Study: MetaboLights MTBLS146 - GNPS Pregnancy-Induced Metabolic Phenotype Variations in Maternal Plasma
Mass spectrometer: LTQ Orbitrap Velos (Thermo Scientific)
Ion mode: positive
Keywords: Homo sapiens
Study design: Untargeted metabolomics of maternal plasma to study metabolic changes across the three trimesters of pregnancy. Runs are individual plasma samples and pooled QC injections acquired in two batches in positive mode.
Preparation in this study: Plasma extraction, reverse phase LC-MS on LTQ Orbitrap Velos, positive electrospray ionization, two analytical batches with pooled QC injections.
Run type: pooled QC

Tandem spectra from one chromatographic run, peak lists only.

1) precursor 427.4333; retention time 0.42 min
strong (>30%): 339.7759
medium (5-30%): 396.1934 413.4251
weak (<5%): 338.8740 381.3458

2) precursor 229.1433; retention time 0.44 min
strong (>30%): 129.1030 147.0885 211.1721
medium (5-30%): 111.1046 193.1221
weak (<5%): 141.1010 183.0824 185.0687 187.1205 197.0305 201.1694

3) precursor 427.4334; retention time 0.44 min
strong (>30%): 339.7455 395.3899 396.0008
medium (5-30%): 413.4287
weak (<5%): 271.3217 338.7647 381.3561

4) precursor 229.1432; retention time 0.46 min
strong (>30%): 129.1125 147.1139 211.1314
medium (5-30%): 193.1321
weak (<5%): 88.1253 101.1370 111.0827 141.1295 173.1946 183.1020 185.0624 187.1638 197.0553 201.0477

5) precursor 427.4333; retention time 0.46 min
strong (>30%): 340.0433 395.7208
medium (5-30%): 413.4477
weak (<5%): 271.2453 381.3229

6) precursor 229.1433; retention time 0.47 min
strong (>30%): 129.0744 147.0440 211.1255
medium (5-30%): 111.0494 193.0845
weak (<5%): 71.0830 88.1095 141.0868 183.1005 185.0969 187.0680 197.0365 201.1056

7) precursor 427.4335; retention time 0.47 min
strong (>30%): 339.7244 396.1236
medium (5-30%): 413.4590
weak (<5%): 271.1977 338.8015 381.3410

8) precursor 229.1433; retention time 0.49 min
strong (>30%): 129.0552 147.0664 211.1208
medium (5-30%): 111.1021 193.1078
weak (<5%): 71.0700 88.1042 101.1293 102.1210 141.0777 183.0367 185.0082 187.1323 197.0239 201.0363 211.9363

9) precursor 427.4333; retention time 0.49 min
strong (>30%): 339.7912 396.1506
medium (5-30%): 413.4362
weak (<5%): 271.2517 338.8630 381.3497

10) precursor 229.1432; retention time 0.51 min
strong (>30%): 129.0749 147.0551 211.1629
medium (5-30%): 111.0980 193.1322
weak (<5%): 101.1181 141.1365 183.1117 185.1111 197.0349 201.0606 212.0145

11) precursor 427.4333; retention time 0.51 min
strong (>30%): 340.1783 396.1895 413.4238
medium (5-30%): 271.2128
weak (<5%): 269.3246 353.6584 381.3764 393.4195 409.3689 414.1232

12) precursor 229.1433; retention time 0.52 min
strong (>30%): 129.0574 147.0594 211.1326
medium (5-30%): 111.0702 193.0820
weak (<5%): 71.0785 83.0993 88.1257 101.1302 141.1085 182.9857 185.1440 187.1546 197.1145 201.1244
